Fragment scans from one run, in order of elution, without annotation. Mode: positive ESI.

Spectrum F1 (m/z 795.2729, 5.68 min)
#m/z	intensité
787.9327	453
782.6399	471
771.7041	565
763.8566	678
734.3610	641
690.0740	453
685.3044	697
663.8214	641
649.1049	961
640.6796	924
623.5865	754
605.7983	453
565.0744	471
561.9703	716
538.3735	829
537.4088	471
445.2762	584
429.3364	792
371.1503	660
365.1017	716
359.1743	678
358.2019	924
347.1500	565
332.9257	678
326.1659	509
306.0308	754
286.1028	716
283.1748	603
281.1422	716
278.1700	584
241.9218	999
217.1157	773
167.0893	754
156.9483	829
134.9944	773
126.0238	829

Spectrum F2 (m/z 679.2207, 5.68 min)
#m/z	intensité
677.5366	535
677.4215	732
676.7805	411
675.7557	232
674.6490	553
648.3445	803
634.0267	428
614.0806	999
591.9565	875
591.3514	428
572.9124	446
537.4226	696
537.3862	553
521.7772	393
512.2603	642
508.1469	517
506.8601	321
482.2968	250
432.2197	625
403.1693	339
397.9869	268
371.1618	268
334.1433	839
320.1232	482
303.1236	411
288.1465	642
283.0442	785
230.8909	660
224.9000	928
128.9541	732

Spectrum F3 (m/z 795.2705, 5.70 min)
#m/z	intensité
793.7260	799
793.4700	872
783.4255	799
771.1517	508
719.4442	745
712.4733	472
684.1270	545
684.0801	908
657.8408	636
635.0452	600
629.8547	563
580.7375	563
559.2657	563
538.3874	763
537.4089	545
536.8417	563
509.2289	472
505.0830	490
468.1878	799
463.1072	763
456.8581	600
431.7608	600
380.8913	763
369.1364	600
337.0823	527
322.2063	835
316.7140	545
315.9211	545
311.1213	835
275.1643	545
270.9612	581
216.9223	617
208.1228	545
156.9422	654
147.0453	999
142.0158	872

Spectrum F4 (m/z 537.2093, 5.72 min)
#m/z	intensité
535.3113	500
535.2745	764
520.9317	78
503.3352	593
484.6992	593
480.3231	577
465.1649	733
451.2047	500
433.2132	827
403.0932	531
376.9084	656
355.3072	671
352.1106	702
345.1245	452
343.1381	593
342.8433	296
313.1218	624
311.1316	999
303.9314	577
298.2161	78
289.1439	468
286.8842	562
276.0363	203
274.8571	531
263.1585	546
239.0637	843
234.9946	656
215.0969	577
203.0659	671
192.8791	687
171.1059	375
158.1187	281
156.9546	780
109.0970	656

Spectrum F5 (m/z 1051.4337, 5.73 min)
#m/z	intensité
956.2787	46
857.0741	46
841.0104	45
840.4448	45
615.2103	42
599.2615	40
542.5375	39
541.4532	42
541.0915	46
540.4047	83
539.3884	201
538.4841	43
538.3936	435
538.2486	39
537.7823	40
537.3951	999
537.3271	45
537.1226	55
536.8366	58
535.5969	46
520.6729	49
501.0917	42
473.9715	44
457.3044	64
439.1446	39
417.1594	42
414.9672	39
406.2922	51
393.1970	56
358.3750	46
318.9384	55
278.9771	61
265.9749	44
243.9443	50
234.7567	58
129.0693	46

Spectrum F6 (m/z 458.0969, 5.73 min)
#m/z	intensité
410.1566	139
409.1536	111
391.1420	426
385.2209	416
384.2447	217
384.2114	190
372.1631	213
371.1578	139
337.1222	92
329.2065	130
291.1406	148
290.1423	139
285.1071	143
268.9466	231
263.1165	79
248.1338	116
246.1189	398
245.1195	592
239.1006	185
220.9300	97
219.0979	999
218.0962	153
212.9365	171
212.1675	157
203.1141	213
194.1138	148
189.0507	148
185.0927	259
167.1304	231
166.8167	250
140.8585	74
140.1013	120
132.9487	120
112.1153	190
111.1060	190
95.0869	171

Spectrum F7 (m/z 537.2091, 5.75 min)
#m/z	intensité
535.3441	770
531.3452	312
481.1613	541
454.9245	687
440.2008	521
433.9388	729
430.0297	749
412.8134	646
396.7493	791
392.8501	812
392.1483	729
388.7700	687
378.8625	770
371.0815	250
370.9396	416
370.2308	729
360.8210	624
355.2062	874
333.1292	500
324.8626	791
306.8462	312
291.0594	354
287.0901	396
260.8746	687
259.9913	874
253.0710	729
249.0974	521
236.1372	708
207.1420	770
179.1039	833
177.2045	749
159.1164	999
137.0207	583
135.0037	562
133.0659	708
117.9812	770

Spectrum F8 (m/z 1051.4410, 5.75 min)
#m/z	intensité
840.2782	33
813.7731	43
800.4124	45
761.9769	34
720.0269	36
693.2882	31
673.3317	41
637.7262	39
633.2208	32
540.3765	37
539.5335	38
539.3976	112
538.4690	34
538.3915	453
537.3926	999
537.3200	31
536.9062	37
536.6895	32
536.1732	50
532.9843	40
527.3340	44
461.9985	43
460.7801	39
443.9167	33
437.1870	34
428.7801	53
418.6733	40
406.0318	52
394.2083	33
372.8741	48
370.4453	40
343.1273	38
294.9465	36
284.7109	36
245.8225	55
99.8595	39

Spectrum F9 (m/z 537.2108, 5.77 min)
#m/z	intensité
534.3820	399
534.2625	999
512.7651	699
496.9086	919
496.3719	360
486.8315	819
484.2835	919
484.1959	839
473.9762	599
473.6860	579
422.1583	539
378.1346	539
370.2155	799
369.2007	479
342.1584	300
340.7867	200
333.9835	399
333.1656	440
309.0500	639
307.1113	919
305.1229	380
285.0401	660
284.3316	679
276.1192	759
267.7275	660
266.8945	799
247.0473	679
216.9839	739
204.9707	639
200.1779	100
107.9735	959

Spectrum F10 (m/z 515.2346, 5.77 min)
#m/z	intensité
513.2791	247
467.3183	360
463.0686	134
462.6704	175
461.7376	93
461.1946	134
441.0448	309
412.0940	288
401.2336	391
373.1700	216
343.1232	381
235.0253	412
231.0725	371
207.0303	505
187.1129	360
154.0856	216
150.0532	278
144.1109	144
144.0177	340
143.9461	340
143.0173	999
133.0291	515
120.0155	340
116.0219	371
115.0209	433
105.0008	587

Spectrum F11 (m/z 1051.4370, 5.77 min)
#m/z	intensité
906.9930	40
891.3451	45
868.7091	44
800.7841	50
777.7538	48
768.3190	42
722.6508	36
588.5141	37
541.3779	44
541.1898	40
540.3846	54
539.3923	190
538.3936	519
537.3939	999
532.6306	35
532.0244	44
505.5215	39
504.7744	36
473.9892	56
447.0967	42
438.3029	49
438.2071	39
437.9239	36
421.3368	41
413.8574	38
373.1316	42
348.9696	59
346.1275	41
310.7704	47
299.0969	61
278.8909	42
258.8950	37
244.2275	45
227.7926	45
175.0334	50
135.0037	73

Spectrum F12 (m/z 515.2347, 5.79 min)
#m/z	intensité
515.2281	187
477.1831	208
470.8308	295
451.1199	453
391.1277	208
379.0519	223
343.1159	251
341.3171	43
340.1179	259
337.8899	129
329.1811	194
323.1390	223
322.0523	474
319.1124	172
247.0220	323
196.9776	237
183.2156	36
174.0157	302
161.9810	251
161.0269	345
145.0680	460
145.0081	309
143.0167	999
142.8258	237
133.0278	352
117.0296	288
115.0234	331
104.9973	251

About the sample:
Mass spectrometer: maXis
Preparation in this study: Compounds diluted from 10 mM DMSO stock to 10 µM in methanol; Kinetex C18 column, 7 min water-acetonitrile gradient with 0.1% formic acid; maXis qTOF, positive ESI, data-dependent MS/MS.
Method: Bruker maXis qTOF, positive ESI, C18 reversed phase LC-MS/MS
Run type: standard
Material: natural product library compound MLS001140850
Data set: NIH Natural Products Library
Repository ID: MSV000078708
